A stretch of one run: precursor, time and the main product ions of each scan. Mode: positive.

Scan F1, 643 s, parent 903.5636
(460.225) 100 / (492.252) 69 / (519.238) 68 / (531.240) 37 / (461.231) 29 /
(505.218) 27 / (825.532) 27 / (547.274) 26 / (515.245) 25 / (459.219) 23 /
(520.245) 22 / (473.230) 22 / (503.244) 21 / (533.255) 21 / (575.269) 21 /
(635.286) 19 / (591.257) 15 / (493.255) 13

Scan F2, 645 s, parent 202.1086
(161.082) 100 / (120.056) 16 / (202.108) 16 / (121.064) 5 / (93.045) 5 /
(134.071) 5 / (179.093) 5 / (79.030) 5 / (162.087) 4

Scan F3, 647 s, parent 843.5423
(503.244) 100 / (565.245) 34 / (521.254) 28 / (504.246) 21 / (491.207) 9 /
(477.263) 6 / (537.247) 6 / (566.247) 5 / (492.212) 5

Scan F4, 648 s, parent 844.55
(503.244) 100 / (504.247) 55 / (565.244) 32 / (521.255) 29 / (566.248) 18 /
(522.259) 15 / (492.212) 9 / (491.207) 9 / (537.251) 6 / (477.263) 5 /
(505.244) 5

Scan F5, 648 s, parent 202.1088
(161.082) 100 / (120.056) 15 / (202.109) 11 / (179.093) 6 / (93.045) 6 /
(79.029) 5 / (121.064) 5 / (162.086) 4 / (134.071) 4

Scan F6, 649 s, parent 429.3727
(165.091) 100 / (57.071) 17 / (71.086) 16 / (163.112) 14 / (205.122) 13 /
(149.096) 12 / (177.091) 10 / (191.107) 10 / (164.083) 9 / (311.293) 8 /
(175.112) 7 / (95.086) 7 / (85.101) 6 / (109.101) 5

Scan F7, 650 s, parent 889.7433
(829.552) 100 / (594.278) 62 / (534.258) 56 / (595.282) 54 / (535.263) 46 /
(593.273) 45 / (533.251) 33 / (461.229) 32 / (460.220) 29 / (828.543) 26 /
(462.233) 22 / (576.264) 21 / (811.539) 21 / (516.247) 19 / (577.269) 18 /
(459.216) 17 / (801.551) 16 / (160.086) 16

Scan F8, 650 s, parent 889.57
(828.550) 100 / (594.279) 75 / (829.554) 57 / (534.258) 56 / (593.274) 54 /
(889.571) 43 / (460.220) 42 / (533.254) 41 / (576.269) 34 / (474.239) 26 /
(595.281) 23 / (516.248) 23 / (461.227) 23 / (535.262) 22 / (459.216) 22 /
(473.233) 21 / (810.538) 19 / (488.256) 18

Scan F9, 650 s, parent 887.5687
(827.546) 100 / (887.567) 84 / (593.276) 83 / (533.255) 74 / (459.217) 47 /
(575.265) 45 / (473.233) 36 / (828.550) 34 / (515.244) 27 / (487.251) 23 /
(592.269) 20 / (809.537) 20 / (547.272) 18 / (460.222) 17 / (534.259) 16 /
(517.261) 16 / (461.232) 15 / (531.239) 14

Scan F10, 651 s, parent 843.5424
(503.244) 100 / (565.245) 34 / (521.255) 30 / (504.247) 17 / (491.206) 7 /
(537.250) 7 / (492.213) 6 / (566.247) 6 / (522.257) 5 / (477.264) 5

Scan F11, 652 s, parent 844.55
(503.244) 100 / (504.247) 61 / (521.255) 31 / (565.245) 30 / (566.248) 18 /
(522.258) 17 / (491.206) 8 / (492.212) 7 / (537.249) 7 / (505.252) 5 /
(477.266) 5

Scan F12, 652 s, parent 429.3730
(165.091) 100 / (57.071) 15 / (163.111) 14 / (191.107) 13 / (71.086) 12 /
(205.122) 11 / (95.086) 10 / (177.091) 10 / (311.294) 9 / (149.096) 8 /
(164.083) 8 / (219.138) 6 / (85.102) 6 / (109.102) 5

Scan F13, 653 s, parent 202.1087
(161.082) 100 / (120.056) 17 / (202.109) 13 / (79.030) 5 / (121.064) 5 /
(93.045) 5 / (162.087) 5 / (179.092) 4 / (119.060) 4 / (134.071) 4

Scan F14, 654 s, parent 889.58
(828.551) 100 / (594.278) 98 / (534.258) 91 / (593.274) 67 / (889.574) 57 /
(533.254) 54 / (829.552) 49 / (460.221) 43 / (474.238) 36 / (595.281) 31 /
(576.268) 30 / (810.540) 30 / (516.248) 27 / (459.217) 26 / (461.229) 25 /
(535.263) 25 / (488.255) 19 / (811.542) 19

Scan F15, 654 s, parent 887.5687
(593.276) 100 / (533.255) 84 / (827.547) 77 / (887.569) 61 / (459.217) 44 /
(575.266) 32 / (473.234) 32 / (828.551) 27 / (592.269) 25 / (809.536) 23 /
(515.244) 22 / (594.279) 19 / (487.252) 18 / (534.260) 16 / (460.223) 15 /
(531.237) 14 / (517.261) 13 / (461.235) 12

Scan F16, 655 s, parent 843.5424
(503.244) 100 / (565.245) 34 / (521.255) 31 / (504.248) 15 / (537.251) 8 /
(491.206) 8 / (477.264) 6 / (566.248) 6 / (522.259) 5 / (492.211) 4

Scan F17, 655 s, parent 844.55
(503.244) 100 / (504.248) 54 / (565.244) 32 / (521.255) 31 / (566.248) 18 /
(522.259) 18 / (491.205) 8 / (492.214) 8 / (63.976) 7 / (477.264) 6 /
(63.980) 6 / (537.250) 5

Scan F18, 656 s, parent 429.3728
(165.091) 100 / (57.071) 19 / (205.122) 18 / (71.086) 16 / (191.106) 16 /
(163.112) 16 / (149.096) 13 / (177.091) 12 / (311.294) 12 / (164.083) 9 /
(85.102) 8 / (95.086) 8 / (109.101) 7 / (81.070) 5 / (69.070) 5 /
(166.095) 4

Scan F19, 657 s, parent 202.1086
(161.082) 100 / (120.056) 16 / (202.108) 12 / (179.093) 5 / (93.045) 5 /
(79.030) 5 / (162.087) 4 / (119.061) 4

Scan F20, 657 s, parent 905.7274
(481.350) 100 / (905.730) 48 / (482.353) 15 / (461.228) 5 / (81.070) 5 /
(520.242) 4 / (107.086) 4 / (95.086) 4

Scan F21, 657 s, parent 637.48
(173.021) 100

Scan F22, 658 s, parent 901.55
(545.218) 100 / (573.213) 29 / (499.212) 26 / (517.223) 25 / (529.223) 22 /
(546.222) 19 / (605.240) 12 / (555.202) 8 / (518.226) 6 / (535.233) 5 /
(563.227) 5 / (473.193) 5 / (574.216) 5 / (501.234) 5 / (527.210) 5 /
(562.217) 4 / (530.228) 4 / (69.071) 4

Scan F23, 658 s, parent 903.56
(546.222) 100 / (545.219) 55 / (519.239) 37 / (460.225) 31 / (530.227) 30 /
(518.227) 26 / (547.212) 25 / (574.215) 24 / (492.252) 22 / (500.218) 21 /
(499.213) 17 / (520.245) 16 / (529.222) 15 / (517.226) 14 / (533.256) 13 /
(573.212) 13 / (606.247) 13 / (459.216) 12

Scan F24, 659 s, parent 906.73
(481.351) 100 / (482.353) 38 / (906.733) 26 / (93.070) 5 / (81.070) 5 /
(329.172) 5 / (95.086) 4

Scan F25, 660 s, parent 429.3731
(165.091) 100 / (57.071) 18 / (311.295) 16 / (163.111) 15 / (191.106) 14 /
(177.091) 13 / (205.123) 12 / (71.086) 12 / (164.083) 10 / (149.096) 9 /
(219.138) 6 / (109.102) 6 / (95.086) 6 / (81.070) 6

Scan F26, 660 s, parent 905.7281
(481.350) 100 / (905.730) 39 / (482.351) 12 / (109.101) 5 / (81.070) 4

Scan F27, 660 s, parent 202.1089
(161.082) 100 / (120.056) 16 / (202.109) 15 / (93.045) 7 / (121.063) 5 /
(79.029) 5 / (162.087) 5 / (179.093) 4

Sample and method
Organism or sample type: Euphorbiaceae
MS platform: Q-Exactive Plus
Study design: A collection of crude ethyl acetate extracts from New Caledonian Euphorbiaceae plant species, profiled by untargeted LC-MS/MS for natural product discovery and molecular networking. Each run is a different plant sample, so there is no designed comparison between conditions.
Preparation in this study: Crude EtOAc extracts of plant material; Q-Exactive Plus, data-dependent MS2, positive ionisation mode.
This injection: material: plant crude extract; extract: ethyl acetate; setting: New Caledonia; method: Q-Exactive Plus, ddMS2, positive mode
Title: New Caledonian Euphorbiaceae part1
